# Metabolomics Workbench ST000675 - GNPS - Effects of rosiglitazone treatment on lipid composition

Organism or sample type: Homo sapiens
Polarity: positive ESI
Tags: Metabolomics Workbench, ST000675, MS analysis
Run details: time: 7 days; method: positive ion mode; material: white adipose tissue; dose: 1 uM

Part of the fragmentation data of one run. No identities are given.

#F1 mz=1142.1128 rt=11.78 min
peak_mz & intensity \\
264.269 & 2 \\
586.591 & 4 \\
614.623 & 4 \\
756.721 & 2 \\
784.752 & 6 \\
840.817 & 12 \\
842.828 & 38 \\
844.851 & 8 \\
868.846 & 48 \\
870.865 & 12 \\
896.858 & 2 \\
1125.086 & 100 \\
1142.105 & 10 \\

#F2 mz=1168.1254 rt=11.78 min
peak_mz & intensity \\
264.269 & 3 \\
612.607 & 5 \\
614.625 & 4 \\
782.738 & 3 \\
784.750 & 2 \\
810.765 & 4 \\
866.829 & 15 \\
868.845 & 77 \\
870.860 & 31 \\
894.859 & 34 \\
896.875 & 10 \\
1151.102 & 100 \\

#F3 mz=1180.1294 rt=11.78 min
peak_mz & intensity \\
264.265 & 10 \\
808.757 & 22 \\
878.831 & 14 \\
880.787 & 7 \\
880.850 & 88 \\
882.858 & 74 \\
884.875 & 12 \\
894.853 & 9 \\
895.848 & 17 \\
895.900 & 9 \\
896.862 & 28 \\
897.880 & 26 \\
898.887 & 14 \\
899.892 & 22 \\
908.864 & 7 \\
1021.900 & 9 \\
1163.100 & 100 \\
1180.119 & 86 \\

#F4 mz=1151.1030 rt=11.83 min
peak_mz & intensity \\
262.251 & 3 \\
264.268 & 3 \\
586.592 & 3 \\
606.615 & 2 \\
612.605 & 6 \\
614.623 & 4 \\
782.738 & 6 \\
784.754 & 2 \\
810.768 & 6 \\
866.829 & 12 \\
868.845 & 72 \\
870.860 & 33 \\
886.856 & 2 \\
888.875 & 2 \\
894.858 & 32 \\
896.875 & 11 \\
1151.098 & 100 \\

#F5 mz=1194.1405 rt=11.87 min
peak_mz & intensity \\
262.253 & 3 \\
264.269 & 4 \\
612.606 & 7 \\
614.622 & 7 \\
808.749 & 9 \\
810.770 & 3 \\
892.845 & 20 \\
894.860 & 100 \\
896.874 & 59 \\
1177.115 & 78 \\

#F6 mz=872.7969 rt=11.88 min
peak_mz & intensity \\
261.222 & 2 \\
263.236 & 3 \\
573.487 & 47 \\
575.502 & 100 \\
577.518 & 16 \\
599.502 & 65 \\
601.518 & 34 \\
837.729 & 4 \\
855.740 & 33 \\

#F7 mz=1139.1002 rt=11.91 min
peak_mz & intensity \\
264.268 & 4 \\
598.595 & 2 \\
600.603 & 6 \\
602.618 & 2 \\
620.631 & 4 \\
770.743 & 2 \\
784.753 & 6 \\
854.828 & 13 \\
856.842 & 51 \\
858.861 & 13 \\
868.841 & 2 \\
870.863 & 2 \\
874.845 & 3 \\
876.875 & 2 \\
882.859 & 36 \\
884.879 & 11 \\
900.876 & 2 \\
1139.096 & 100 \\

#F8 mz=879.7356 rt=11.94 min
peak_mz & intensity \\
575.503 & 1 \\
577.517 & 5 \\
578.521 & 10 \\
579.529 & 9 \\
580.534 & 10 \\
597.483 & 1 \\
601.515 & 1 \\
604.534 & 2 \\
605.543 & 8 \\
606.550 & 11 \\
623.493 & 1 \\
879.742 & 100 \\

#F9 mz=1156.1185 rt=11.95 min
peak_mz & intensity \\
264.268 & 4 \\
600.606 & 8 \\
770.742 & 4 \\
784.754 & 12 \\
854.833 & 9 \\
856.851 & 60 \\
858.858 & 11 \\
871.837 & 4 \\
871.867 & 4 \\
872.859 & 17 \\
873.864 & 9 \\
882.864 & 47 \\
882.906 & 5 \\
884.855 & 7 \\
896.881 & 4 \\
899.898 & 5 \\
1139.105 & 100 \\
1156.130 & 63 \\

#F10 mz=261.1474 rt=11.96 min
peak_mz & intensity \\
74.097 & 13 \\
98.977 & 100 \\
99.982 & 15 \\
135.065 & 3 \\
139.996 & 12 \\
140.004 & 7 \\
141.005 & 14 \\
142.088 & 7 \\
151.033 & 11 \\
159.035 & 4 \\
160.037 & 16 \\
201.088 & 38 \\

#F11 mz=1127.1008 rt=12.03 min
peak_mz & intensity \\
588.607 & 3 \\
606.616 & 4 \\
614.620 & 2 \\
624.631 & 1 \\
758.725 & 2 \\
786.765 & 5 \\
842.830 & 9 \\
844.844 & 32 \\
862.854 & 4 \\
870.862 & 46 \\
872.878 & 3 \\
888.871 & 5 \\
898.894 & 2 \\
1127.100 & 100 \\

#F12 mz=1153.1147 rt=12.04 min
peak_mz & intensity \\
264.268 & 1 \\
588.602 & 1 \\
606.616 & 2 \\
614.619 & 3 \\
632.635 & 1 \\
634.646 & 1 \\
784.759 & 2 \\
812.785 & 2 \\
868.842 & 14 \\
870.861 & 51 \\
872.876 & 4 \\
888.875 & 5 \\
896.877 & 24 \\
898.889 & 4 \\
914.882 & 1 \\
1153.116 & 100 \\

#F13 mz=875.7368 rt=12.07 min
peak_mz & intensity \\
263.237 & 3 \\
575.501 & 56 \\
576.504 & 100 \\
577.517 & 40 \\
578.520 & 69 \\
601.516 & 42 \\
602.520 & 87 \\
603.532 & 9 \\
604.535 & 19 \\
840.749 & 3 \\
858.759 & 18 \\

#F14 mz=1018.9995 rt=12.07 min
peak_mz & intensity \\
549.486 & 7 \\
577.518 & 42 \\
605.549 & 57 \\
633.581 & 24 \\
661.610 & 13 \\
689.642 & 24 \\
691.659 & 4 \\
717.673 & 59 \\
719.689 & 100 \\
745.704 & 54 \\
747.721 & 4 \\
773.738 & 4 \\
1001.944 & 2 \\

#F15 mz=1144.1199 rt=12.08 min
peak_mz & intensity \\
758.732 & 3 \\
786.773 & 3 \\
842.827 & 12 \\
844.845 & 17 \\
862.856 & 2 \\
870.859 & 45 \\
872.876 & 3 \\
888.875 & 2 \\
898.891 & 2 \\
1127.100 & 100 \\
1144.116 & 19 \\

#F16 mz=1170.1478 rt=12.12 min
peak_mz & intensity \\
264.268 & 3 \\
614.622 & 6 \\
784.746 & 8 \\
812.780 & 3 \\
868.848 & 29 \\
870.860 & 58 \\
872.881 & 7 \\
896.873 & 40 \\
898.895 & 4 \\
1153.116 & 100 \\
1170.137 & 13 \\

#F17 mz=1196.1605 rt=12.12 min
peak_mz & intensity \\
264.269 & 3 \\
612.607 & 2 \\
614.627 & 8 \\
810.771 & 9 \\
868.847 & 3 \\
894.857 & 43 \\
896.876 & 89 \\
898.887 & 17 \\
914.891 & 2 \\
1179.131 & 100 \\
1196.156 & 15 \\

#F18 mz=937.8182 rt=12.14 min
peak_mz & intensity \\
102.128 & 2 \\
537.524 & 2 \\
608.552 & 1 \\
638.605 & 1 \\
655.551 & 1 \\
663.613 & 1 \\
663.654 & 1 \\
664.671 & 4 \\
852.703 & 1 \\
855.708 & 1 \\
855.740 & 15 \\
877.725 & 1 \\
879.736 & 7 \\
879.767 & 1 \\
893.699 & 1 \\
920.783 & 1 \\
934.820 & 1 \\
937.806 & 100 \\

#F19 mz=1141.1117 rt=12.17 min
peak_mz & intensity \\
88.115 & 1 \\
599.503 & 1 \\
602.621 & 3 \\
620.631 & 5 \\
638.646 & 2 \\
786.766 & 3 \\
800.783 & 1 \\
804.779 & 1 \\
856.842 & 6 \\
858.862 & 29 \\
870.854 & 1 \\
872.877 & 1 \\
876.867 & 4 \\
884.875 & 35 \\
886.897 & 1 \\
888.881 & 1 \\
902.892 & 4 \\
1141.114 & 100 \\

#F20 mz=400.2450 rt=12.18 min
peak_mz & intensity \\
74.101 & 17 \\
88.114 & 100 \\

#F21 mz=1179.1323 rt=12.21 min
peak_mz & intensity \\
264.269 & 2 \\
528.520 & 2 \\
546.516 & 1 \\
612.616 & 1 \\
614.616 & 4 \\
634.658 & 2 \\
810.765 & 11 \\
828.771 & 1 \\
894.864 & 21 \\
896.874 & 48 \\
898.898 & 13 \\
914.893 & 2 \\
916.900 & 1 \\
1162.054 & 1 \\
1179.118 & 100 \\

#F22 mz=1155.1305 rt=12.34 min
peak_mz & intensity \\
606.617 & 1 \\
614.622 & 1 \\
616.637 & 2 \\
634.648 & 4 \\
652.657 & 1 \\
786.766 & 3 \\
804.785 & 1 \\
814.798 & 1 \\
844.851 & 1 \\
855.745 & 1 \\
870.861 & 11 \\
872.876 & 26 \\
888.863 & 1 \\
890.889 & 4 \\
898.893 & 27 \\
900.910 & 1 \\
916.901 & 3 \\
1155.130 & 100 \\

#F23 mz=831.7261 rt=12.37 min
peak_mz & intensity \\
339.300 & 1 \\
536.481 & 3 \\
547.460 & 3 \\
548.474 & 2 \\
549.484 & 13 \\
551.510 & 3 \\
552.504 & 2 \\
572.461 & 3 \\
573.495 & 6 \\
574.483 & 12 \\
575.502 & 10 \\
575.537 & 1 \\
576.501 & 1 \\
577.519 & 7 \\
602.498 & 2 \\
724.318 & 2 \\
796.651 & 1 \\
831.730 & 100 \\

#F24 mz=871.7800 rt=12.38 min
peak_mz & intensity \\
261.221 & 5 \\
549.488 & 6 \\
550.492 & 10 \\
571.469 & 10 \\
572.476 & 20 \\
573.486 & 52 \\
574.488 & 100 \\
575.501 & 29 \\
576.505 & 56 \\
597.486 & 19 \\
598.489 & 50 \\
599.503 & 24 \\
600.506 & 58 \\
602.517 & 4 \\
836.717 & 8 \\
854.730 & 73 \\

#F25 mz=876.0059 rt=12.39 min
peak_mz & intensity \\
263.237 & 3 \\
265.253 & 2 \\
574.490 & 2 \\
575.502 & 64 \\
576.505 & 100 \\
577.517 & 46 \\
578.520 & 76 \\
601.518 & 50 \\
602.521 & 94 \\
603.534 & 11 \\
604.537 & 24 \\
840.749 & 3 \\
858.760 & 24 \\
872.982 & 2 \\

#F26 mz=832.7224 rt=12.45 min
peak_mz & intensity \\
355.068 & 4 \\
533.429 & 4 \\
533.456 & 18 \\
535.469 & 59 \\
537.489 & 12 \\
545.453 & 5 \\
547.473 & 32 \\
549.488 & 8 \\
551.509 & 4 \\
559.475 & 21 \\
561.490 & 61 \\
573.487 & 50 \\
575.501 & 100 \\
576.503 & 5 \\
587.505 & 18 \\
589.516 & 6 \\
601.520 & 9 \\
815.705 & 10 \\

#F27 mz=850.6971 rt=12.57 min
peak_mz & intensity \\
549.486 & 7 \\
550.490 & 7 \\
551.501 & 53 \\
552.505 & 2 \\
575.503 & 2 \\
576.505 & 9 \\
577.517 & 100 \\
578.521 & 4 \\
579.527 & 6 \\
605.546 & 3 \\

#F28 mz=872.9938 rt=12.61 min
peak_mz & intensity \\
261.221 & 2 \\
263.237 & 3 \\
573.487 & 49 \\
575.502 & 100 \\
577.517 & 17 \\
599.502 & 67 \\
601.517 & 36 \\
837.727 & 4 \\
855.741 & 36 \\

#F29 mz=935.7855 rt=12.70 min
peak_mz & intensity \\
102.129 & 14 \\
578.523 & 5 \\
605.554 & 8 \\
606.552 & 14 \\
607.567 & 4 \\
633.580 & 9 \\
634.586 & 16 \\
635.589 & 13 \\
636.597 & 12 \\
653.545 & 6 \\
662.619 & 6 \\
853.724 & 100 \\
877.727 & 17 \\

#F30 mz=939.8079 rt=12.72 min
peak_mz & intensity \\
59.065 & 3 \\
566.530 & 1 \\
592.577 & 1 \\
601.519 & 1 \\
617.507 & 1 \\
854.727 & 7 \\
857.724 & 4 \\
879.733 & 5 \\
879.759 & 1 \\
881.753 & 10 \\
881.805 & 1 \\
939.810 & 100 \\

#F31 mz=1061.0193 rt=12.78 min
peak_mz & intensity \\
549.486 & 3 \\
577.517 & 14 \\
591.533 & 1 \\
605.547 & 3 \\
759.720 & 3 \\
761.734 & 19 \\
773.741 & 1 \\
787.750 & 20 \\
789.769 & 2 \\
815.779 & 1 \\
874.774 & 1 \\
1043.743 & 1 \\
1061.008 & 100 \\

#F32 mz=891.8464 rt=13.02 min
peak_mz & intensity \\
59.064 & 6 \\
88.114 & 6 \\
576.507 & 3 \\
577.519 & 7 \\
578.520 & 13 \\
589.520 & 5 \\
590.522 & 8 \\
591.533 & 49 \\
592.534 & 100 \\
593.546 & 3 \\
594.551 & 3 \\
603.535 & 22 \\
604.537 & 45 \\
605.544 & 4 \\
606.552 & 6 \\
617.546 & 8 \\
618.551 & 15 \\
874.786 & 6 \\

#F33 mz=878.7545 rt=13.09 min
peak_mz & intensity \\
576.504 & 3 \\
577.517 & 62 \\
578.522 & 72 \\
579.527 & 100 \\
580.534 & 2 \\
581.538 & 2 \\
603.532 & 12 \\
604.536 & 42 \\
605.545 & 86 \\
861.778 & 5 \\

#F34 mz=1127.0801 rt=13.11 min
peak_mz & intensity \\
575.493 & 1 \\
601.516 & 17 \\
603.520 & 1 \\
629.539 & 1 \\
799.728 & 1 \\
801.763 & 2 \\
827.783 & 19 \\
829.801 & 18 \\
853.800 & 1 \\
855.772 & 1 \\
880.703 & 1 \\
1110.044 & 4 \\
1127.063 & 100 \\

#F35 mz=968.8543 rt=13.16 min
peak_mz & intensity \\
88.114 & 12 \\
116.138 & 1 \\
575.516 & 1 \\
599.496 & 1 \\
601.507 & 1 \\
881.758 & 1 \\
883.769 & 10 \\
886.763 & 1 \\
908.789 & 1 \\
909.680 & 1 \\
910.793 & 3 \\
924.730 & 1 \\
924.773 & 1 \\
932.713 & 1 \\
951.788 & 1 \\
951.837 & 1 \\
968.859 & 100 \\

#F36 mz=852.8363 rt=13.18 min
peak_mz & intensity \\
550.490 & 2 \\
551.502 & 41 \\
552.505 & 19 \\
553.509 & 19 \\
577.516 & 11 \\
578.521 & 37 \\
579.530 & 100 \\
607.560 & 3 \\

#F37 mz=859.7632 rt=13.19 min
peak_mz & intensity \\
561.484 & 5 \\
562.493 & 9 \\
573.486 & 2 \\
574.494 & 5 \\
575.502 & 2 \\
576.514 & 2 \\
577.518 & 10 \\
578.527 & 2 \\
579.519 & 2 \\
588.507 & 2 \\
599.502 & 3 \\
600.496 & 3 \\
601.519 & 5 \\
602.517 & 12 \\
603.536 & 6 \\
824.718 & 2 \\
842.727 & 5 \\
859.758 & 100 \\

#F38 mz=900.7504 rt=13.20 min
peak_mz & intensity \\
599.501 & 4 \\
601.517 & 100 \\
602.521 & 3 \\
603.532 & 54 \\
627.534 & 2 \\
883.769 & 16 \\

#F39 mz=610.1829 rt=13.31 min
peak_mz & intensity \\
73.048 & 1 \\
147.066 & 3 \\
221.084 & 8 \\
266.999 & 8 \\
281.051 & 11 \\
355.070 & 46 \\
400.984 & 6 \\
415.035 & 4 \\
575.505 & 3 \\
610.184 & 100 \\

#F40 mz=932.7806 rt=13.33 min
peak_mz & intensity \\
74.099 & 5 \\
88.113 & 3 \\
102.129 & 8 \\
575.506 & 3 \\
577.504 & 2 \\
577.528 & 2 \\
602.517 & 3 \\
603.533 & 30 \\
604.533 & 12 \\
605.547 & 28 \\
631.562 & 25 \\
632.567 & 20 \\
633.580 & 75 \\
634.581 & 3 \\
635.588 & 5 \\
659.593 & 4 \\
915.834 & 4 \\
932.777 & 100 \\

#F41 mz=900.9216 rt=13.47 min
peak_mz & intensity \\
339.289 & 2 \\
599.502 & 5 \\
600.503 & 3 \\
601.516 & 100 \\
602.521 & 3 \\
603.532 & 60 \\
627.533 & 3 \\
865.761 & 2 \\
883.772 & 18 \\

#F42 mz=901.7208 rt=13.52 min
peak_mz & intensity \\
600.505 & 4 \\
601.518 & 55 \\
602.521 & 100 \\
603.534 & 29 \\
604.537 & 50 \\
628.537 & 2 \\
866.763 & 2 \\
884.776 & 19 \\
901.720 & 8 \\

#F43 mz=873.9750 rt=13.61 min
peak_mz & intensity \\
263.237 & 3 \\
573.486 & 22 \\
574.490 & 44 \\
575.502 & 53 \\
576.506 & 100 \\
577.517 & 7 \\
578.521 & 14 \\
599.503 & 28 \\
600.506 & 64 \\
601.518 & 14 \\
602.521 & 32 \\
838.734 & 5 \\
856.744 & 45 \\

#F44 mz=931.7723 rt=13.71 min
peak_mz & intensity \\
74.098 & 2 \\
576.500 & 1 \\
577.511 & 2 \\
601.511 & 3 \\
602.519 & 5 \\
603.532 & 17 \\
604.536 & 28 \\
605.543 & 2 \\
606.549 & 3 \\
629.545 & 3 \\
630.548 & 5 \\
631.563 & 31 \\
632.567 & 56 \\
633.573 & 5 \\
634.581 & 7 \\
658.585 & 2 \\
914.819 & 7 \\
931.771 & 100 \\

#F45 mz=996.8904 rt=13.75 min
peak_mz & intensity \\
88.113 & 6 \\
116.146 & 3 \\
140.066 & 2 \\
601.514 & 5 \\
601.545 & 3 \\
603.524 & 2 \\
671.482 & 10 \\
808.512 & 2 \\
853.740 & 4 \\
880.749 & 3 \\
883.785 & 6 \\
911.776 & 6 \\
936.687 & 4 \\
979.681 & 11 \\
979.715 & 9 \\
979.746 & 5 \\
980.133 & 2 \\
996.885 & 100 \\

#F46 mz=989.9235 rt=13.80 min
peak_mz & intensity \\
102.128 & 3 \\
603.533 & 3 \\
604.541 & 5 \\
689.644 & 3 \\
690.649 & 7 \\
904.740 & 9 \\
907.769 & 100 \\
929.705 & 17 \\
930.708 & 3 \\
931.763 & 3 \\
945.748 & 4 \\
989.928 & 56 \\

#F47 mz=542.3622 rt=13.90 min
peak_mz & intensity \\
196.976 & 2 \\
206.996 & 7 \\
222.994 & 25 \\
225.004 & 38 \\
235.022 & 20 \\
253.037 & 8 \\
495.297 & 11 \\
507.335 & 100 \\

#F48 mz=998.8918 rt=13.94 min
peak_mz & intensity \\
88.114 & 8 \\
114.092 & 1 \\
116.144 & 6 \\
140.067 & 1 \\
577.512 & 2 \\
602.511 & 2 \\
603.530 & 13 \\
853.701 & 2 \\
855.736 & 6 \\
880.765 & 1 \\
882.736 & 3 \\
938.703 & 3 \\
981.686 & 2 \\
981.712 & 10 \\
998.903 & 100 \\

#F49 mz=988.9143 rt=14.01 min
peak_mz & intensity \\
102.129 & 6 \\
103.132 & 1 \\
575.492 & 2 \\
603.529 & 8 \\
605.558 & 1 \\
687.633 & 1 \\
688.640 & 2 \\
689.643 & 13 \\
691.671 & 1 \\
715.661 & 1 \\
881.758 & 1 \\
882.753 & 4 \\
903.739 & 17 \\
906.754 & 39 \\
907.532 & 1 \\
928.694 & 3 \\
929.708 & 3 \\
988.916 & 100 \\

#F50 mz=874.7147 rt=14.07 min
peak_mz & intensity \\
263.237 & 2 \\
575.502 & 100 \\
576.507 & 3 \\
577.517 & 70 \\
601.518 & 83 \\
603.533 & 17 \\
857.755 & 13 \\

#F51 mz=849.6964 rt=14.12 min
peak_mz & intensity \\
549.487 & 40 \\
550.490 & 70 \\
551.503 & 12 \\
552.506 & 19 \\
575.502 & 49 \\
576.506 & 100 \\
577.516 & 25 \\
578.521 & 47 \\
603.534 & 5 \\
604.537 & 11 \\
832.745 & 5 \\
849.691 & 9 \\

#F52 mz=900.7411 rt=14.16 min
peak_mz & intensity \\
599.502 & 4 \\
601.518 & 100 \\
602.522 & 2 \\
603.534 & 52 \\
627.534 & 2 \\
883.773 & 15 \\

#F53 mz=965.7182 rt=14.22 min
peak_mz & intensity \\
327.221 & 3 \\
617.511 & 5 \\
643.550 & 2 \\
880.743 & 45 \\
882.749 & 1 \\
883.765 & 40 \\
905.751 & 12 \\
907.765 & 25 \\
921.749 & 19 \\
965.722 & 100 \\

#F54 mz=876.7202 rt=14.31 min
peak_mz & intensity \\
575.501 & 6 \\
576.505 & 5 \\
577.517 & 100 \\
578.522 & 4 \\
579.526 & 6 \\
602.521 & 4 \\
603.533 & 66 \\
605.546 & 3 \\
859.767 & 4 \\

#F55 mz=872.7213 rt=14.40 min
peak_mz & intensity \\
263.237 & 3 \\
573.486 & 42 \\
575.502 & 100 \\
577.517 & 13 \\
599.501 & 61 \\
601.517 & 31 \\
837.731 & 3 \\
855.741 & 29 \\

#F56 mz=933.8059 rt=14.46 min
peak_mz & intensity \\
74.100 & 10 \\
102.128 & 10 \\
577.507 & 6 \\
578.521 & 7 \\
603.529 & 23 \\
604.535 & 46 \\
605.543 & 26 \\
606.551 & 34 \\
623.493 & 6 \\
631.560 & 19 \\
632.569 & 39 \\
633.577 & 56 \\
634.581 & 100 \\
636.594 & 9 \\
651.529 & 8 \\
660.605 & 13 \\
851.704 & 46 \\
916.829 & 7 \\

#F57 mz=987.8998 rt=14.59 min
peak_mz & intensity \\
102.128 & 6 \\
601.524 & 2 \\
602.525 & 3 \\
603.532 & 5 \\
604.542 & 4 \\
605.551 & 2 \\
687.620 & 3 \\
688.629 & 8 \\
689.630 & 2 \\
853.722 & 5 \\
881.747 & 7 \\
905.753 & 82 \\
905.825 & 2 \\
927.699 & 8 \\
929.748 & 3 \\
934.679 & 2 \\
943.726 & 4 \\
987.906 & 100 \\

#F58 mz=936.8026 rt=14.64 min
peak_mz & intensity \\
102.129 & 1 \\
851.707 & 7 \\
854.727 & 13 \\
878.727 & 4 \\
936.805 & 100 \\

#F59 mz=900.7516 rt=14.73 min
peak_mz & intensity \\
599.499 & 4 \\
600.507 & 2 \\
601.517 & 100 \\
602.521 & 2 \\
603.532 & 53 \\
627.532 & 2 \\
883.767 & 15 \\

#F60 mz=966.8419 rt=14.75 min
peak_mz & intensity \\
88.113 & 2 \\
881.754 & 100 \\
884.773 & 12 \\
906.769 & 3 \\
908.770 & 13 \\
922.740 & 7 \\
966.838 & 42 \\

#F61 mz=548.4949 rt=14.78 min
peak_mz & intensity \\
88.113 & 13 \\
102.130 & 6 \\
107.052 & 24 \\
149.060 & 42 \\
163.112 & 7 \\
167.072 & 26 \\
204.983 & 3 \\
205.112 & 6 \\
219.171 & 5 \\
397.236 & 3 \\
419.351 & 92 \\
475.415 & 100 \\
489.263 & 3 \\
531.348 & 3 \\
531.407 & 7 \\
531.480 & 10 \\
546.750 & 3 \\
548.500 & 69 \\

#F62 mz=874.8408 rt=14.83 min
peak_mz & intensity \\
263.236 & 3 \\
575.500 & 100 \\
576.504 & 3 \\
577.516 & 74 \\
601.516 & 88 \\
603.532 & 21 \\
839.745 & 2 \\
857.755 & 16 \\

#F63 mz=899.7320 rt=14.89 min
peak_mz & intensity \\
576.505 & 4 \\
577.511 & 3 \\
578.524 & 8 \\
599.502 & 40 \\
600.505 & 77 \\
601.517 & 51 \\
602.520 & 100 \\
603.533 & 7 \\
604.536 & 13 \\
626.521 & 5 \\
864.741 & 5 \\
881.761 & 3 \\
882.759 & 53 \\

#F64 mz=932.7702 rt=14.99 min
peak_mz & intensity \\
74.098 & 4 \\
102.129 & 4 \\
575.499 & 3 \\
577.521 & 5 \\
602.515 & 2 \\
603.532 & 25 \\
604.537 & 9 \\
605.546 & 23 \\
630.557 & 2 \\
631.563 & 20 \\
632.569 & 17 \\
633.578 & 68 \\
634.586 & 2 \\
635.589 & 4 \\
659.597 & 6 \\
661.616 & 2 \\
915.834 & 5 \\
932.776 & 100 \\

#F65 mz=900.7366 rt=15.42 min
peak_mz & intensity \\
599.502 & 4 \\
601.518 & 100 \\
602.523 & 2 \\
603.533 & 52 \\
627.535 & 2 \\
883.768 & 16 \\
900.726 & 2 \\

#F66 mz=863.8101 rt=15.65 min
peak_mz & intensity \\
59.065 & 4 \\
563.502 & 53 \\
564.505 & 100 \\
565.518 & 10 \\
566.519 & 14 \\
575.500 & 11 \\
576.508 & 21 \\
577.518 & 25 \\
578.520 & 46 \\
581.510 & 4 \\
589.515 & 27 \\
590.521 & 67 \\
591.531 & 5 \\
592.542 & 12 \\
603.533 & 11 \\
604.538 & 25 \\
846.759 & 4 \\

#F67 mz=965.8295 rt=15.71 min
peak_mz & intensity \\
327.227 & 7 \\
617.503 & 9 \\
643.526 & 8 \\
880.743 & 100 \\
882.750 & 3 \\
883.765 & 55 \\
905.753 & 16 \\
907.768 & 46 \\
921.746 & 22 \\
965.825 & 56 \\

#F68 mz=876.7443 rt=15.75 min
peak_mz & intensity \\
575.502 & 6 \\
576.506 & 5 \\
577.517 & 100 \\
578.520 & 4 \\
579.527 & 5 \\
602.521 & 4 \\
603.533 & 66 \\
605.546 & 2 \\
859.771 & 4 \\

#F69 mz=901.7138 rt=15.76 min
peak_mz & intensity \\
600.503 & 4 \\
601.518 & 56 \\
602.521 & 100 \\
603.534 & 26 \\
604.534 & 53 \\
866.764 & 2 \\
884.775 & 17 \\
901.725 & 17 \\

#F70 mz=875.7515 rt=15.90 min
peak_mz & intensity \\
263.237 & 2 \\
575.502 & 57 \\
576.505 & 100 \\
577.518 & 38 \\
578.521 & 66 \\
601.517 & 43 \\
602.521 & 88 \\
603.534 & 9 \\
604.535 & 16 \\
840.745 & 2 \\
858.761 & 16 \\

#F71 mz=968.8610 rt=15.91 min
peak_mz & intensity \\
88.113 & 10 \\
575.491 & 2 \\
576.482 & 3 \\
589.499 & 1 \\
825.660 & 3 \\
883.719 & 5 \\
883.765 & 39 \\
886.777 & 4 \\
908.733 & 1 \\
908.767 & 4 \\
908.801 & 1 \\
910.784 & 8 \\
910.809 & 1 \\
924.765 & 3 \\
951.789 & 2 \\
968.857 & 100 \\

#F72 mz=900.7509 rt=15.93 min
peak_mz & intensity \\
599.502 & 4 \\
601.517 & 100 \\
602.522 & 2 \\
603.532 & 54 \\
627.533 & 2 \\
883.772 & 14 \\

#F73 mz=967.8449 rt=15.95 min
peak_mz & intensity \\
882.757 & 100 \\
885.775 & 5 \\
907.756 & 13 \\
909.761 & 2 \\
909.791 & 15 \\
923.757 & 5 \\
967.840 & 43 \\

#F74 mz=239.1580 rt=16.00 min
peak_mz & intensity \\
59.051 & 3 \\
77.041 & 11 \\
80.950 & 5 \\
84.083 & 10 \\
105.033 & 55 \\
127.052 & 6 \\
133.086 & 3 \\
155.046 & 8 \\
160.990 & 4 \\
163.076 & 100 \\
170.083 & 7 \\
180.979 & 16 \\
197.089 & 13 \\
197.101 & 11 \\
197.147 & 6 \\
